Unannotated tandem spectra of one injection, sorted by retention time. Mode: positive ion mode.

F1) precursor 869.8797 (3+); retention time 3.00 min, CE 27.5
very strong, above 70% of base peak at m/z 309.280.
medium, 10-30% at m/z 307.264; 310.284.
weak, below 10% at m/z 221.139; 239.150; 283.176; 287.151; 308.268; 327.202; 331.177; 371.228; 375.204; 419.231.

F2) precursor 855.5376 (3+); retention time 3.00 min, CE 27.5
very strong, above 70% of base peak at m/z 309.280.
medium, 10-30% at m/z 177.113; 310.284.
weak, below 10% at m/z 239.150; 283.176; 327.202; 371.229.

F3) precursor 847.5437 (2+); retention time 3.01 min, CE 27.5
very strong, above 70% of base peak at m/z 133.087; 307.264.
strong, 30-70% at m/z 177.113; 283.264.
medium, 10-30% at m/z 137.060; 309.282.
weak, below 10% at m/z 131.070; 155.071; 199.097; 221.140; 239.151; 243.124; 283.177; 284.269; 287.150; 289.256; 307.297; 310.282; 327.203; 331.177; 351.296; 463.257.

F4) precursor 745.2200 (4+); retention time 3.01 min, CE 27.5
very strong, above 70% of base peak at m/z 309.280.
medium, 10-30% at m/z 310.284.
weak, below 10% at m/z 239.150; 243.124; 283.176; 327.204; 415.253.

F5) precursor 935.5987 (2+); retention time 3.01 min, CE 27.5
very strong, above 70% of base peak at m/z 133.087; 307.264.
strong, 30-70% at m/z 177.113.
medium, 10-30% at m/z 131.070; 283.176; 283.265; 308.267; 309.281.
weak, below 10% at m/z 134.089; 137.060; 155.071; 161.133; 163.074; 175.097; 176.651; 239.149; 289.255; 310.283; 327.201; 409.821; 476.329.

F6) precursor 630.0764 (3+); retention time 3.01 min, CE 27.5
very strong, above 70% of base peak at m/z 133.086; 307.265.
strong, 30-70% at m/z 239.992; 268.243; 518.324; 1640.349; 1786.816.
medium, 10-30% at m/z 173.268; 278.921; 291.204.

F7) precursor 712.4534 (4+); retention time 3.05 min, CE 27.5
very strong, above 70% of base peak at m/z 309.280.
medium, 10-30% at m/z 283.265; 310.284.
weak, below 10% at m/z 199.097; 239.150; 283.176; 307.265; 327.203; 340.304; 366.905; 371.230; 561.882; 642.265; 1088.345; 1095.244; 1117.525; 1171.801; 1817.954; 2595.163.

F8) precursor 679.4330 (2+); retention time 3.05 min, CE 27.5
very strong, above 70% of base peak at m/z 133.086; 309.280.
medium, 10-30% at m/z 104.107; 121.101; 124.023; 133.234; 177.113; 184.074; 197.472; 245.064; 310.282; 553.190; 928.060; 1116.030.

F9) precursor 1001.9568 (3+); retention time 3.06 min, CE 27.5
very strong, above 70% of base peak at m/z 309.280.
medium, 10-30% at m/z 307.264; 310.285; 506.364.
weak, below 10% at m/z 327.202; 336.821; 374.832; 415.256; 419.233; 1065.529; 1268.231; 2874.591.

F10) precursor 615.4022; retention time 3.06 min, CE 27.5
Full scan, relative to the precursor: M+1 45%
very strong, above 70% of base peak at m/z 89.060; 91.953.
strong, 30-70% at m/z 87.040; 87.045; 105.016; 133.087; 138.902; 179.198; 325.264.

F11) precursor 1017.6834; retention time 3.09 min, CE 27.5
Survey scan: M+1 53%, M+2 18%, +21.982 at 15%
very strong, above 70% of base peak at m/z 184.074.
medium, 10-30% at m/z 104.107; 496.342.
weak, below 10% at m/z 478.331; 522.357.

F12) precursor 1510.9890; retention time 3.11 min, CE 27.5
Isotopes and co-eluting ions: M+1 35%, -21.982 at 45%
very strong, above 70% of base peak at m/z 104.107.
strong, 30-70% at m/z 459.250; 460.253; 518.324; 519.328.
medium, 10-30% at m/z 105.111.
weak, below 10% at m/z 146.982; 461.257; 520.330.

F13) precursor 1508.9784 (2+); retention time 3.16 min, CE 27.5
very strong, above 70% of base peak at m/z 518.324.
strong, 30-70% at m/z 459.250.
medium, 10-30% at m/z 1013.659.
weak, below 10% at m/z 510.358.

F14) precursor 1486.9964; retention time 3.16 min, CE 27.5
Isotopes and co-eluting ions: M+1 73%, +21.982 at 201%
very strong, above 70% of base peak at m/z 104.107; 184.074; 496.342.
medium, 10-30% at m/z 478.332.

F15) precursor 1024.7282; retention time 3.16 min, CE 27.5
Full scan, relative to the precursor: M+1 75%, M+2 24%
very strong, above 70% of base peak at m/z 184.074.
strong, 30-70% at m/z 104.107.
medium, 10-30% at m/z 496.342; 529.402.
weak, below 10% at m/z 86.097; 89.060; 478.331; 511.391.

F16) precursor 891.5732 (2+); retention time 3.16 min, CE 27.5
very strong, above 70% of base peak at m/z 133.087; 307.264.
medium, 10-30% at m/z 177.112; 283.264; 309.280; 1437.850; 1737.832.
weak, below 10% at m/z 131.070; 137.060; 188.672; 238.507; 253.572; 260.133; 261.377; 262.592; 283.176; 443.234.

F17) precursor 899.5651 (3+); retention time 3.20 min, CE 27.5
very strong, above 70% of base peak at m/z 309.280.
medium, 10-30% at m/z 310.283.
weak, below 10% at m/z 239.150; 283.177; 327.203; 371.230.

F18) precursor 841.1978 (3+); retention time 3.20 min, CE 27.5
very strong, above 70% of base peak at m/z 309.280.
medium, 10-30% at m/z 177.113; 310.283; 496.342.
weak, below 10% at m/z 184.074; 239.149; 283.177; 287.151; 327.203.

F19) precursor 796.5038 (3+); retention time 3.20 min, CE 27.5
very strong, above 70% of base peak at m/z 309.280.
medium, 10-30% at m/z 177.113; 310.283.
weak, below 10% at m/z 239.149; 283.177; 287.150; 327.203; 371.229; 419.231.

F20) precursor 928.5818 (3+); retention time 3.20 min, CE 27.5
very strong, above 70% of base peak at m/z 309.280.
weak, below 10% at m/z 283.176; 310.284; 331.178.

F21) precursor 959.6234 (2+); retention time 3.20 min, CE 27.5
very strong, above 70% of base peak at m/z 309.280.
strong, 30-70% at m/z 133.086; 310.283.
medium, 10-30% at m/z 177.112.
weak, below 10% at m/z 175.097; 221.139; 238.662; 239.151; 274.802; 283.176; 327.204; 948.423; 956.689; 1321.508; 1470.163; 1630.134; 1816.171.

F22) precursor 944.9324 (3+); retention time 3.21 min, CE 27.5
very strong, above 70% of base peak at m/z 309.280.
medium, 10-30% at m/z 310.284; 327.203.
weak, below 10% at m/z 239.428; 266.189; 268.015; 283.175; 287.147; 294.304; 371.230; 545.743; 585.652; 727.489; 1543.314; 2673.501.

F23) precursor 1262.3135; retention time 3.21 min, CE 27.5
very strong, above 70% of base peak at m/z 104.107.
strong, 30-70% at m/z 459.250; 518.324.
medium, 10-30% at m/z 91.950; 460.252.
weak, below 10% at m/z 105.111; 106.851; 146.982; 272.855; 454.917; 503.996; 770.562; 774.917; 882.852; 1051.756.

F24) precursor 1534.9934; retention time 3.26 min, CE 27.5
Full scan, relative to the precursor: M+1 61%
very strong, above 70% of base peak at m/z 459.250; 518.324.
strong, 30-70% at m/z 485.265; 544.340.
weak, below 10% at m/z 113.720; 146.983; 196.224; 278.083; 926.238.

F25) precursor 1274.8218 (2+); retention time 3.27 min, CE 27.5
very strong, above 70% of base peak at m/z 309.280.
strong, 30-70% at m/z 518.326; 1964.644.
medium, 10-30% at m/z 193.926; 274.961; 453.544; 459.250; 634.047; 1540.532.

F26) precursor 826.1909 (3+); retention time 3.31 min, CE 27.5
very strong, above 70% of base peak at m/z 309.280.
medium, 10-30% at m/z 177.113; 310.284.
weak, below 10% at m/z 175.097; 239.149; 283.177; 287.150; 307.266; 327.202; 419.230.

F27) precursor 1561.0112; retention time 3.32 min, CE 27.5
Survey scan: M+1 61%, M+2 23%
very strong, above 70% of base peak at m/z 485.267; 544.340.
strong, 30-70% at m/z 459.249; 518.322.
weak, below 10% at m/z 182.989; 408.292.

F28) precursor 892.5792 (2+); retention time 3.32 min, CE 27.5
very strong, above 70% of base peak at m/z 309.280.
strong, 30-70% at m/z 133.086.
medium, 10-30% at m/z 177.113.
weak, below 10% at m/z 131.070; 137.060; 155.070; 175.097; 283.176; 310.285.

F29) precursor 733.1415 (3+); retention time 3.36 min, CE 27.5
very strong, above 70% of base peak at m/z 309.280.
medium, 10-30% at m/z 177.113; 310.283.
weak, below 10% at m/z 327.201.

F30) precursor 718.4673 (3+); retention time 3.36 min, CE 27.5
very strong, above 70% of base peak at m/z 309.280.
medium, 10-30% at m/z 177.113; 310.283.

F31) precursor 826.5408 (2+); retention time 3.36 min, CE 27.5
very strong, above 70% of base peak at m/z 133.086; 309.280.
medium, 10-30% at m/z 177.113; 310.283.
weak, below 10% at m/z 131.071; 134.090; 137.060; 155.070; 175.097; 199.097; 239.150; 283.176; 283.264; 327.204; 419.232.

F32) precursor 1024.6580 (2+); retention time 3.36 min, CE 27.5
very strong, above 70% of base peak at m/z 309.280.
strong, 30-70% at m/z 184.074; 496.342; 529.402.
medium, 10-30% at m/z 177.113; 485.266.
weak, below 10% at m/z 310.283; 478.331; 486.269; 544.343; 545.344.

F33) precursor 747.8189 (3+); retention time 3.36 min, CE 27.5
very strong, above 70% of base peak at m/z 309.280.
medium, 10-30% at m/z 177.113; 310.283.

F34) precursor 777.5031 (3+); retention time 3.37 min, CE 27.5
very strong, above 70% of base peak at m/z 309.280.
medium, 10-30% at m/z 177.113; 310.283.

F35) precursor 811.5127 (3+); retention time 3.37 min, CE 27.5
very strong, above 70% of base peak at m/z 309.280.
medium, 10-30% at m/z 177.113; 310.284.
weak, below 10% at m/z 184.073; 239.150; 327.204; 2149.628.

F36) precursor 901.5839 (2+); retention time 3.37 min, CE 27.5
very strong, above 70% of base peak at m/z 283.264.
medium, 10-30% at m/z 133.086; 177.112; 309.281.
weak, below 10% at m/z 283.176; 284.266; 310.283; 956.816.

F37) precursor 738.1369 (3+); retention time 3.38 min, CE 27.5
very strong, above 70% of base peak at m/z 309.280.
strong, 30-70% at m/z 177.112.
medium, 10-30% at m/z 195.123; 283.264; 307.264; 310.283; 959.886; 1318.049.
weak, below 10% at m/z 180.977; 186.572; 221.139; 243.123; 265.798; 327.202; 599.098.

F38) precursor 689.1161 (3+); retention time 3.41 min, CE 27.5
very strong, above 70% of base peak at m/z 309.280.
medium, 10-30% at m/z 177.113; 310.284.

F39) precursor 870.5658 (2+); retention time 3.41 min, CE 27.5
very strong, above 70% of base peak at m/z 309.280.
strong, 30-70% at m/z 133.086.
medium, 10-30% at m/z 177.113.
weak, below 10% at m/z 131.071; 155.071; 283.176; 327.203; 419.228.

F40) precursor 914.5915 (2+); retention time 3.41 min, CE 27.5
very strong, above 70% of base peak at m/z 309.280.
strong, 30-70% at m/z 133.086.
medium, 10-30% at m/z 177.113.
weak, below 10% at m/z 131.071; 310.283.

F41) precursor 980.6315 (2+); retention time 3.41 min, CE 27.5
very strong, above 70% of base peak at m/z 309.280.
medium, 10-30% at m/z 177.113; 310.283.

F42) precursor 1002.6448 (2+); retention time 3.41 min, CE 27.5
very strong, above 70% of base peak at m/z 309.280.
weak, below 10% at m/z 177.113.

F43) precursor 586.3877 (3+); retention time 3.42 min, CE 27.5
very strong, above 70% of base peak at m/z 527.257.
strong, 30-70% at m/z 133.086; 309.281; 328.261; 404.883; 459.250; 518.324; 695.155; 1231.509; 1502.015.
medium, 10-30% at m/z 141.195; 174.289; 198.412; 243.813; 327.237; 432.065.

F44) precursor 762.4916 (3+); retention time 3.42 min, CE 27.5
very strong, above 70% of base peak at m/z 309.280.
medium, 10-30% at m/z 177.113; 310.284.
weak, below 10% at m/z 221.138.

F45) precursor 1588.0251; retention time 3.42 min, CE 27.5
very strong, above 70% of base peak at m/z 485.266.
strong, 30-70% at m/z 486.275; 544.341; 642.526; 690.104; 948.120; 991.947; 1072.946; 1129.670; 1543.677.
medium, 10-30% at m/z 133.375; 136.537; 155.434; 169.768; 177.547; 187.412; 262.057.

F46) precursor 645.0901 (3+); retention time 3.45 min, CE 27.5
very strong, above 70% of base peak at m/z 309.280.
strong, 30-70% at m/z 133.087.
medium, 10-30% at m/z 177.112; 283.264; 310.283.
weak, below 10% at m/z 195.124; 239.149; 320.178; 337.360; 726.607; 728.103; 769.926; 1471.524.

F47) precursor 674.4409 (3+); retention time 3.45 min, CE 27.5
very strong, above 70% of base peak at m/z 309.280.
medium, 10-30% at m/z 177.113; 310.283.

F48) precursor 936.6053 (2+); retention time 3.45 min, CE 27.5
very strong, above 70% of base peak at m/z 309.280.
strong, 30-70% at m/z 133.086.
medium, 10-30% at m/z 177.113; 310.283.

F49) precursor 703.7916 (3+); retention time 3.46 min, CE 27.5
very strong, above 70% of base peak at m/z 309.280.
medium, 10-30% at m/z 177.113; 310.283.

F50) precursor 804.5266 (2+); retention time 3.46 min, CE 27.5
very strong, above 70% of base peak at m/z 133.086; 309.280.
medium, 10-30% at m/z 177.113.
weak, below 10% at m/z 111.044; 113.060; 131.071; 137.060; 155.071; 175.097; 221.139; 239.150; 243.124; 283.176; 287.150; 310.283; 327.205; 331.176; 371.228; 375.205; 419.230; 463.258.

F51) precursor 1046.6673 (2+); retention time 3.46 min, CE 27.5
very strong, above 70% of base peak at m/z 309.280.
medium, 10-30% at m/z 459.250; 492.310.
weak, below 10% at m/z 177.113; 379.539; 485.270; 486.271; 545.342; 656.870; 1083.044; 1284.447; 1452.875; 1535.349; 1535.784.

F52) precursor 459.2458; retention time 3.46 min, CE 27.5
very strong, above 70% of base peak at m/z 459.250.
medium, 10-30% at m/z 89.060; 91.949; 91.955; 133.087; 146.982; 170.183; 313.276; 339.290.
weak, below 10% at m/z 57.070.

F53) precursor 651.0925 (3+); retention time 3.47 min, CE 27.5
very strong, above 70% of base peak at m/z 283.264.
medium, 10-30% at m/z 177.112; 284.268; 490.795; 551.895; 675.127; 1072.124; 1554.968; 1589.047.
weak, below 10% at m/z 156.043; 162.922; 183.807; 184.075; 231.362; 718.359.

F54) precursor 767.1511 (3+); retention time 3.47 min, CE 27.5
very strong, above 70% of base peak at m/z 309.279.
medium, 10-30% at m/z 310.285; 528.400; 572.553; 1887.305.
weak, below 10% at m/z 174.638; 192.642; 199.207; 226.415; 230.095; 234.059; 539.870.

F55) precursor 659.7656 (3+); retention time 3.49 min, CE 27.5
very strong, above 70% of base peak at m/z 309.280.
medium, 10-30% at m/z 177.113; 310.283.
weak, below 10% at m/z 283.177.

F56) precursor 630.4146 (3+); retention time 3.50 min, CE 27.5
very strong, above 70% of base peak at m/z 309.280.
strong, 30-70% at m/z 133.087.
medium, 10-30% at m/z 310.281.
weak, below 10% at m/z 136.013; 137.552; 170.711; 177.113; 201.367.

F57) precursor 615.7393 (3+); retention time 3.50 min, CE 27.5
very strong, above 70% of base peak at m/z 309.280.
strong, 30-70% at m/z 133.087.
medium, 10-30% at m/z 177.113; 283.264; 557.164.
weak, below 10% at m/z 141.386; 142.129; 153.872; 171.329; 183.286; 190.021; 192.423; 203.717; 229.302; 258.630; 310.284; 330.511; 524.044; 746.815; 760.692.

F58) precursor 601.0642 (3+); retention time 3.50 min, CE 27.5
very strong, above 70% of base peak at m/z 309.279.
strong, 30-70% at m/z 133.086; 177.113; 283.264; 724.689; 785.521; 1750.719.
medium, 10-30% at m/z 128.835; 153.914; 163.557; 167.618; 181.753; 229.700; 229.725; 249.342; 318.280.

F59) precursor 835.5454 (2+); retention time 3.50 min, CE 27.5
very strong, above 70% of base peak at m/z 283.264.
medium, 10-30% at m/z 133.086.
weak, below 10% at m/z 177.112; 309.280.

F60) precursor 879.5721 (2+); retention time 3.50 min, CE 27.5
very strong, above 70% of base peak at m/z 283.264.
medium, 10-30% at m/z 133.086; 284.267.
weak, below 10% at m/z 177.112; 309.280.

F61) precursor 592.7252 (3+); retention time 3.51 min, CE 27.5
very strong, above 70% of base peak at m/z 533.265; 574.954; 1476.384.
strong, 30-70% at m/z 165.687; 168.320; 243.815; 277.382.

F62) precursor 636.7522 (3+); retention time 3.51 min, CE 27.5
very strong, above 70% of base peak at m/z 184.074.
strong, 30-70% at m/z 283.264.
medium, 10-30% at m/z 133.086; 889.054; 1197.793; 1802.546.
weak, below 10% at m/z 226.383; 270.168; 309.275; 418.579.

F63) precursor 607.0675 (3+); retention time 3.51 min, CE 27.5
very strong, above 70% of base peak at m/z 133.086; 283.264; 311.047.
strong, 30-70% at m/z 125.677; 154.674.

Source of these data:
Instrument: Thermo Q Exactive Orbitrap
Run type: pooled QC
Sample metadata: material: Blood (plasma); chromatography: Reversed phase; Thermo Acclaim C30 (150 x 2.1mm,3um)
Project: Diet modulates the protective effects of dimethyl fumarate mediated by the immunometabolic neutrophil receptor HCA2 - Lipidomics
